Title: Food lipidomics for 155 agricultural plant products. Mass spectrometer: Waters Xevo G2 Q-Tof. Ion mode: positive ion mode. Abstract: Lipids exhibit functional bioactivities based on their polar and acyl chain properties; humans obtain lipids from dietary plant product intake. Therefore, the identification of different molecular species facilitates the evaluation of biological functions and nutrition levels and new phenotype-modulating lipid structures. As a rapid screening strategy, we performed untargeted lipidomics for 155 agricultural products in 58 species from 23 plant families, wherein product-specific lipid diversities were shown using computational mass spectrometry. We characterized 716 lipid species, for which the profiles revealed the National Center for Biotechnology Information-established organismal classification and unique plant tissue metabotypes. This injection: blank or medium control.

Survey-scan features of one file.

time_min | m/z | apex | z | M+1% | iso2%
0.75 | 279.163 | 2.6e2 | - | - | -
0.76 | 251.187 | 1.8e2 | - | - | -
0.76 | 169.124 | 2.0e2 | - | - | -
0.76 | 219.177 | 3.3e2 | - | - | -
0.77 | 156.142 | 1.6e2 | - | - | -
0.77 | 213.185 | 1.7e2 | - | - | -
0.79 | 190.960 | 5.7e2 | - | - | -
0.79 | 171.145 | 4.7e2 | - | - | -
0.80 | 188.957 | 5.9e2 | - | - | -
0.80 | 207.159 | 2.1e2 | - | - | -
0.81 | 301.228 | 2.0e2 | - | - | -
0.81 | 149.025 | 1.8e2 | - | - | -
0.82 | 182.985 | 4.6e2 | - | - | -
0.82 | 144.980 | 4.1e2 | - | - | -
0.83 | 155.978 | 4.3e2 | - | - | -
0.85 | 128.109 | 3.3e2 | - | - | -
0.85 | 227.205 | 2.9e2 | - | - | -
0.85 | 169.131 | 3.3e2 | - | - | -
0.85 | 182.989 | 3.2e2 | - | - | -
0.86 | 151.123 | 3.1e2 | - | - | -
0.86 | 199.173 | 2.7e2 | - | - | -
0.86 | 155.973 | 5.0e2 | - | - | -
0.86 | 146.986 | 2.8e2 | - | - | -
0.86 | 169.134 | 2.4e2 | - | - | -
0.86 | 391.288 | 2.1e2 | - | - | -
0.87 | 183.150 | 2.0e2 | - | - | -
0.87 | 139.049 | 1.8e2 | - | - | -
0.88 | 207.158 | 2.9e2 | - | - | -
0.88 | 170.133 | 5.1e2 | - | - | -
0.89 | 194.116 | 1.8e2 | - | - | -
0.89 | 251.186 | 1.7e2 | - | - | -
0.89 | 146.980 | 1.6e2 | - | - | -
0.90 | 155.979 | 4.1e2 | - | - | -
0.90 | 172.156 | 1.7e2 | - | - | -
0.90 | 188.965 | 3.9e2 | - | - | -
0.91 | 147.927 | 4.8e2 | - | - | -
0.91 | 207.170 | 1.6e2 | - | - | -
0.91 | 153.130 | 2.3e2 | - | - | -
0.91 | 244.271 | 1.8e2 | - | - | -
0.92 | 144.983 | 4.0e2 | - | - | -
0.92 | 288.286 | 5.9e2 | - | - | -
0.94 | 182.987 | 4.5e2 | - | - | -
0.94 | 227.198 | 1.7e2 | - | - | -
0.95 | 170.127 | 3.6e2 | - | - | -
0.95 | 391.283 | 1.9e2 | - | - | -
0.95 | 182.982 | 4.8e2 | - | - | -
0.96 | 144.986 | 4.3e2 | - | - | -
0.96 | 207.162 | 1.9e2 | - | - | -
0.96 | 391.290 | 1.8e2 | - | - | -
0.97 | 141.958 | 1.9e2 | - | - | -
0.98 | 170.126 | 3.3e2 | - | - | -
0.98 | 155.977 | 5.8e2 | - | - | -
0.98 | 199.172 | 3.2e2 | - | - | -
0.98 | 167.107 | 1.9e2 | - | - | -
0.99 | 171.156 | 3.8e2 | - | - | -
1.00 | 139.120 | 2.2e2 | - | - | -
1.00 | 129.103 | 2.1e2 | - | - | -
1.01 | 149.023 | 3.4e2 | - | - | -
1.02 | 169.137 | 3.4e2 | - | - | -
1.02 | 111.117 | 3.2e2 | - | - | -
1.02 | 237.116 | 1.9e2 | - | - | -
1.03 | 188.950 | 4.8e2 | - | - | -
1.03 | 141.071 | 1.6e2 | - | - | -
1.03 | 144.982 | 5.1e2 | - | - | -
1.04 | 139.046 | 1.9e2 | - | - | -
1.04 | 169.125 | 2.2e2 | - | - | -
1.05 | 199.169 | 2.9e2 | - | - | -
1.05 | 215.021 | 1.8e2 | - | - | -
1.05 | 182.986 | 5.4e2 | - | - | -
1.05 | 146.983 | 4.9e2 | - | - | -
1.05 | 149.021 | 3.0e2 | - | - | -
1.05 | 183.137 | 1.6e2 | - | - | -
1.05 | 170.135 | 2.5e2 | - | - | -
1.08 | 190.969 | 2.0e2 | - | - | -
1.09 | 207.161 | 2.0e2 | - | - | -
1.09 | 197.006 | 4.1e2 | - | - | -
1.11 | 288.251 | 2.4e2 | - | - | -
1.12 | 185.155 | 2.4e2 | - | - | -
1.12 | 215.024 | 2.3e2 | - | - | -
1.13 | 182.980 | 2.8e2 | - | - | -
1.13 | 155.974 | 5.5e2 | - | - | -
1.14 | 227.201 | 2.7e2 | - | - | -
1.14 | 169.134 | 2.0e2 | - | - | -
1.14 | 142.121 | 1.8e2 | - | - | -
1.14 | 195.128 | 1.8e2 | - | - | -
1.14 | 199.136 | 2.3e2 | - | - | -
1.14 | 171.131 | 1.9e2 | - | - | -
1.15 | 134.070 | 2.1e2 | - | - | -
1.15 | 151.120 | 4.0e2 | - | - | -
1.15 | 288.254 | 2.7e2 | - | - | -
1.18 | 169.131 | 2.7e2 | - | - | -
1.18 | 301.218 | 2.2e2 | - | - | -
1.19 | 199.170 | 5.8e2 | - | - | -
1.19 | 197.004 | 5.8e2 | - | - | -
1.20 | 151.126 | 2.0e2 | - | - | -
1.21 | 269.246 | 4.2e2 | - | - | -
1.22 | 183.147 | 2.4e2 | - | - | -
1.23 | 199.167 | 3.1e2 | - | - | -
1.23 | 207.159 | 2.9e2 | - | - | -
1.23 | 146.982 | 1.9e2 | - | - | -
1.24 | 142.123 | 1.7e2 | - | - | -
1.24 | 171.151 | 5.6e2 | - | - | -
1.24 | 167.030 | 2.7e2 | - | - | -
1.24 | 227.202 | 2.1e2 | - | - | -
1.25 | 301.214 | 3.7e2 | - | - | -
1.27 | 200.203 | 3.1e2 | - | - | -
1.27 | 211.108 | 2.9e2 | - | - | -
1.27 | 146.986 | 1.9e2 | - | - | -
1.27 | 223.096 | 4.2e2 | - | - | -
1.28 | 272.294 | 2.0e2 | - | - | -
1.28 | 207.161 | 2.1e2 | - | - | -
1.29 | 267.173 | 4.3e2 | - | - | -
1.29 | 391.288 | 3.3e2 | - | - | -
1.29 | 146.980 | 2.1e2 | - | - | -
1.30 | 150.027 | 2.8e2 | - | - | -
1.30 | 146.983 | 2.0e2 | - | - | -
1.31 | 167.036 | 3.9e2 | - | - | -
1.31 | 209.082 | 4.9e2 | - | - | -
1.31 | 144.982 | 4.5e2 | - | - | -
1.31 | 129.102 | 1.6e2 | - | - | -
1.32 | 146.977 | 3.3e2 | - | - | -
1.32 | 150.031 | 2.2e2 | - | - | -
1.32 | 169.130 | 2.3e2 | - | - | -
1.32 | 279.093 | 2.0e2 | - | - | -
1.33 | 141.952 | 4.2e2 | - | - | -
1.33 | 316.325 | 4.2e2 | - | - | -
1.33 | 155.975 | 3.8e2 | - | - | -
1.33 | 399.249 | 2.6e2 | - | - | -
1.34 | 237.116 | 4.4e2 | - | - | -
1.34 | 191.069 | 3.6e2 | - | - | -
1.34 | 391.279 | 1.9e2 | - | - | -
1.35 | 199.171 | 3.6e2 | - | - | -
1.35 | 205.083 | 3.5e2 | - | - | -
1.35 | 151.128 | 1.8e2 | - | - | -
1.35 | 391.290 | 1.7e2 | - | - | -
1.36 | 191.076 | 2.5e2 | - | - | -
1.36 | 209.077 | 3.4e2 | - | - | -
1.36 | 255.238 | 2.1e2 | - | - | -
1.38 | 146.978 | 3.0e2 | - | - | -
1.38 | 301.218 | 2.2e2 | - | - | -
1.38 | 188.950 | 3.0e2 | - | - | -
1.39 | 316.319 | 4.8e2 | - | - | -
1.39 | 139.125 | 2.8e2 | - | - | -
1.39 | 149.924 | 4.2e2 | - | - | -
1.40 | 142.122 | 1.9e2 | - | - | -
1.41 | 144.979 | 3.1e2 | - | - | -
1.43 | 170.136 | 3.2e2 | - | - | -
1.43 | 199.166 | 3.0e2 | - | - | -
1.43 | 169.135 | 2.5e2 | - | - | -
1.43 | 196.999 | 5.4e2 | - | - | -
1.43 | 170.130 | 5.0e2 | - | - | -
1.43 | 144.984 | 2.2e2 | - | - | -
1.43 | 279.097 | 1.7e2 | - | - | -
1.44 | 155.976 | 3.6e2 | - | - | -
1.44 | 227.200 | 1.9e2 | - | - | -
1.44 | 146.981 | 3.3e2 | - | - | -
1.45 | 171.142 | 4.4e2 | - | - | -
1.45 | 172.148 | 3.7e2 | - | - | -
1.45 | 197.011 | 2.2e2 | - | - | -
1.47 | 215.023 | 2.2e2 | - | - | -
1.48 | 207.159 | 2.1e2 | - | - | -
1.48 | 155.980 | 2.2e2 | - | - | -
1.49 | 197.003 | 5.8e2 | - | - | -
1.49 | 301.212 | 3.3e2 | - | - | -
1.49 | 183.147 | 2.4e2 | - | - | -
1.49 | 199.179 | 2.3e2 | - | - | -
1.50 | 391.282 | 4.2e2 | - | - | -
1.50 | 279.086 | 1.6e2 | - | - | -
1.50 | 182.987 | 4.6e2 | - | - | -
1.50 | 219.178 | 2.1e2 | - | - | -
1.50 | 128.108 | 1.8e2 | - | - | -
1.51 | 149.024 | 3.1e2 | - | - | -
1.51 | 255.234 | 1.7e2 | - | - | -
1.53 | 279.089 | 1.9e2 | - | - | -
1.53 | 241.213 | 1.8e2 | - | - | -
1.54 | 149.029 | 2.8e2 | - | - | -
1.54 | 227.195 | 2.7e2 | - | - | -
1.55 | 149.024 | 3.4e2 | - | - | -
1.56 | 332.319 | 2.6e2 | - | - | -
1.56 | 142.121 | 1.8e2 | - | - | -
1.58 | 129.101 | 4.5e2 | - | - | -
1.58 | 209.082 | 1.7e2 | - | - | -
1.60 | 391.287 | 2.3e2 | - | - | -
1.60 | 172.154 | 1.6e2 | - | - | -
1.61 | 182.989 | 3.3e2 | - | - | -
1.61 | 207.162 | 2.1e2 | - | - | -
1.61 | 170.132 | 5.8e2 | - | - | -
1.61 | 155.976 | 3.8e2 | - | - | -
1.62 | 199.162 | 2.9e2 | - | - | -
1.63 | 149.028 | 2.9e2 | - | - | -
1.63 | 177.054 | 1.7e2 | - | - | -
1.63 | 227.207 | 1.6e2 | - | - | -
1.64 | 301.219 | 3.3e2 | - | - | -
1.64 | 213.188 | 2.0e2 | - | - | -
1.64 | 279.153 | 1.6e2 | - | - | -
1.64 | 207.166 | 1.9e2 | - | - | -
1.65 | 144.983 | 3.0e2 | - | - | -
1.65 | 287.223 | 1.7e2 | - | - | -
1.65 | 301.214 | 3.0e2 | - | - | -
1.66 | 172.961 | 2.0e2 | - | - | -
